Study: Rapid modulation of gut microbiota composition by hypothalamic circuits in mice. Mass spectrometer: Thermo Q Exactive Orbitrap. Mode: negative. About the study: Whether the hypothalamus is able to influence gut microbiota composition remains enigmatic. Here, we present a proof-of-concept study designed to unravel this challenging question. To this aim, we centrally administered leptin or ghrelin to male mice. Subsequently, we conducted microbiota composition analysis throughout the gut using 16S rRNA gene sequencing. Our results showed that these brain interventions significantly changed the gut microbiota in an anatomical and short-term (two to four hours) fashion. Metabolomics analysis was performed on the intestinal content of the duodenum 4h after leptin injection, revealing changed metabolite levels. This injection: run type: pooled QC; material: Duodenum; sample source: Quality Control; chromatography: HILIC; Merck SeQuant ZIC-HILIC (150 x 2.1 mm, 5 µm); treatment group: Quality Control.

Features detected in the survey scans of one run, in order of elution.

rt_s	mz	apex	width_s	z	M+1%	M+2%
107	379.213	3.3e5	13	-	-	-
107	223.101	3.2e5	10	-	-	-
107	377.197	2.4e5	19	-	-	-
107	279.000	2.1e5	13	-	-	-
107	415.200	1.9e5	16	-	-	-
107	465.322	1.9e5	13	-	-	-
110	71.014	9.4e5	13	-	-	-
110	159.031	9.1e5	16	-	-	-
110	111.010	5.9e5	23	-	-	-
110	275.035	3.5e5	13	-	-	-
110	73.029	3.5e5	13	-	-	-
110	275.023	3.0e5	13	-	-	-
110	492.278	2.8e5	16	1	26	-
110	229.120	1.3e5	19	-	-	-
110	216.088	9.9e4	16	-	-	-
113	366.102	9.6e5	13	-	-	-
113	277.059	8.1e5	13	-	-	-
113	152.987	7.9e5	13	-	-	-
113	413.182	7.4e5	13	-	-	-
113	389.091	7.0e5	10	-	-	-
113	480.279	5.8e5	13	1	34	-
113	269.024	5.7e5	10	-	-	-
113	527.268	5.1e5	13	-	-	-
113	374.165	2.7e5	13	-	-	-
113	416.211	2.6e5	29	-	-	-
113	418.227	2.6e5	20	1	34	-
113	276.018	2.2e5	16	-	-	-
113	360.185	2.2e5	13	-	-	-
113	228.088	1.8e5	13	-	-	-
113	171.031	1.6e5	13	-	-	-
113	183.000	1.6e5	23	-	-	-
113	213.041	1.6e5	13	-	-	-
113	595.276	1.3e5	16	-	-	-
113	307.086	1.2e5	23	-	-	-
113	195.034	9.2e4	13	-	-	-
113	370.170	9.0e4	16	-	-	-
116	178.881	8.6e5	13	-	-	-
116	151.044	8.2e5	16	-	-	-
116	317.034	4.8e5	16	-	-	-
116	360.149	4.6e5	20	-	-	-
116	545.277	4.3e5	10	-	-	-
116	499.273	3.3e5	13	-	-	-
116	362.164	2.9e5	20	-	-	-
116	251.059	2.7e5	49	-	-	-
116	543.262	2.6e5	13	-	-	-
116	183.005	1.2e5	33	-	-	-
116	88.988	7.4e4	23	-	-	-
119	399.039	9.4e5	13	-	-	-
119	182.983	2.9e5	29	-	-	-
119	222.012	1.4e5	13	-	-	-
119	182.923	4.9e4	39	-	-	-
123	235.065	6.6e5	10	-	-	-
123	91.991	4.1e5	13	-	-	-
123	390.159	3.1e5	16	-	-	-
123	259.005	1.3e5	13	-	-	-
126	290.052	9.9e5	10	-	-	-
126	124.989	8.4e5	13	-	-	-
126	334.976	6.6e5	13	-	-	-
126	478.317	4.5e5	13	-	-	-
126	157.015	3.6e5	13	-	-	-
126	525.252	2.9e5	13	-	-	-
126	74.025	2.9e5	10	-	-	-
126	60.254	2.8e5	13	-	-	-
126	101.025	2.4e5	17	-	-	-
126	247.076	2.4e5	13	-	-	-
126	117.057	2.2e5	49	-	-	-
126	378.160	1.5e5	20	-	-	-
126	300.952	1.4e5	13	-	-	-
126	368.937	1.0e5	17	-	-	-
126	361.151	9.0e4	16	-	-	-
126	313.238	7.8e4	29	-	-	-
126	136.053	6.1e4	20	-	-	-
129	367.087	7.1e5	20	-	-	-
129	631.350	5.1e5	30	1	33	-
129	383.172	2.2e5	17	-	-	-
129	339.094	2.2e5	13	-	-	-
129	112.983	5.7e4	33	-	-	-
133	865.506	9.1e5	17	1	56	-
133	464.302	5.7e5	17	-	-	-
133	224.057	5.5e5	10	-	-	-
133	472.223	4.8e5	10	-	-	-
133	272.125	4.7e5	13	-	-	-
133	277.086	2.2e5	30	-	-	-
133	841.506	2.1e5	13	-	-	-
133	186.078	7.3e4	20	-	-	-
133	183.056	6.3e4	88	-	-	-
133	327.233	5.2e4	23	-	-	-
136	491.229	8.3e5	13	-	-	-
136	349.003	7.4e5	17	-	-	-
136	203.998	5.4e5	10	-	-	-
136	515.305	2.2e5	23	-	-	-
136	366.144	2.1e5	13	-	-	-
136	645.329	1.4e5	13	-	-	-
136	531.299	1.4e5	39	-	-	-
136	397.246	9.9e4	17	-	-	-
136	138.032	9.3e4	49	-	-	-
139	319.140	1.0e6	13	-	-	-
139	376.144	8.6e5	17	1	14	-
139	381.228	4.6e5	13	-	-	-
139	229.120	4.2e5	10	-	-	-
